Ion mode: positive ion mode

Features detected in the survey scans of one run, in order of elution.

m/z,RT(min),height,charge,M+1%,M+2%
497.196,5.90,4.5e3,1,27,-
270.622,5.90,4.3e3,-,-,-
279.647,5.91,3.1e4,2,28,-
568.337,5.91,1.5e4,1,31,-
542.320,5.91,1.3e4,1,25,-
604.291,5.91,6.1e3,1,35,-
321.625,5.91,4.1e3,2,39,-
282.907,5.91,3.6e3,-,-,-
271.660,5.91,4.0e3,2,45,-
442.352,5.92,2.8e4,1,25,-
566.323,5.92,5.1e3,-,-,-
291.646,5.93,1.3e4,2,35,-
282.903,5.93,4.0e3,-,-,-
440.276,5.93,4.9e3,-,-,-
291.196,5.93,4.3e3,-,-,-
272.933,5.95,7.2e3,-,-,-
81.521,5.95,2.2e4,-,-,-
260.638,5.96,2.4e4,2,28,-
566.277,5.96,5.7e3,1,32,-
269.647,5.96,4.1e3,-,-,-
504.303,5.96,9.7e3,1,25,-
503.185,5.97,7.3e3,-,-,-
521.198,5.97,5.7e3,-,-,-
564.242,5.97,3.8e3,-,-,-
548.272,5.97,5.5e3,1,30,-
282.625,5.97,5.2e3,2,32,-
398.326,5.98,2.7e4,1,22,-
325.320,5.99,1.5e4,1,21,-
345.623,5.99,4.1e3,-,-,-
295.658,5.99,4.0e3,-,-,-
603.539,5.99,3.8e3,-,-,-
579.292,5.99,3.6e3,-,-,-
500.272,5.99,2.7e4,1,24,-
590.321,5.99,2.6e4,1,27,-
460.281,5.99,1.5e4,-,-,-
478.514,5.99,1.4e4,-,-,-
270.622,5.99,9.8e3,-,-,-
524.274,5.99,9.5e3,-,-,-
540.238,5.99,6.7e3,-,-,-
457.228,5.99,3.8e3,-,-,-
516.238,6.00,2.0e4,1,23,-
337.273,6.00,1.6e4,1,24,-
479.185,6.00,1.3e4,-,-,-
497.198,6.00,1.0e4,-,-,-
457.399,6.00,1.0e4,1,29,-
455.186,6.00,8.4e3,-,-,-
259.124,6.00,5.7e3,-,-,-
361.273,6.01,9.9e3,1,26,-
518.290,6.01,5.4e3,2,73,-
530.288,6.01,5.0e3,-,-,-
508.338,6.01,5.0e3,-,-,-
349.101,6.01,4.0e3,-,-,-
188.919,6.01,1.2e4,-,-,-
318.876,6.01,8.9e3,-,-,-
316.052,6.01,8.2e3,-,-,-
231.906,6.01,7.1e3,-,-,-
319.196,6.01,7.0e3,-,-,-
100.110,6.01,4.0e3,-,-,-
603.292,6.02,3.2e4,-,-,-
627.297,6.02,1.3e4,-,-,-
279.092,6.02,1.0e4,-,-,-
319.191,6.02,4.8e3,-,-,-
507.243,6.02,4.1e3,-,-,-
271.660,6.02,2.5e4,2,42,-
321.624,6.02,2.4e4,2,41,-
539.312,6.02,1.9e4,2,57,-
330.127,6.02,1.8e4,2,37,-
621.287,6.02,1.8e4,1,26,-
659.250,6.02,1.7e4,1,26,-
558.294,6.02,1.7e4,1,22,-
643.279,6.02,1.6e4,1,28,34
544.576,6.02,1.5e4,-,-,-
628.293,6.02,1.5e4,1,29,-
483.247,6.02,1.4e4,-,-,-
520.873,6.02,1.2e4,-,-,-
551.315,6.02,1.1e4,2,58,-
542.558,6.02,1.0e4,-,-,-
283.657,6.02,7.2e3,2,45,-
588.313,6.02,6.7e3,1,36,-
333.624,6.02,5.9e3,2,36,-
582.293,6.02,5.6e3,-,-,-
589.793,6.02,5.6e3,-,-,-
240.099,6.02,4.4e3,-,-,-
626.272,6.02,3.6e3,-,-,-
313.634,6.03,9.6e3,2,40,-
327.076,6.03,4.6e3,1,29,-
436.283,6.04,1.3e4,-,-,-
570.353,6.05,4.3e3,-,-,-
760.582,6.07,7.0e3,-,-,-
330.337,6.08,1.3e4,1,22,-
139.017,6.09,4.3e3,-,-,-
448.342,6.10,1.7e4,1,27,5
386.324,6.10,5.6e3,1,31,-
236.999,6.10,4.1e3,-,-,-
466.293,6.11,1.7e4,1,22,-
229.139,6.11,4.0e3,-,-,-
424.281,6.12,2.7e4,-,-,-
332.332,6.12,1.4e4,-,-,-
468.348,6.12,3.7e3,-,-,-
235.169,6.12,1.6e4,-,-,-
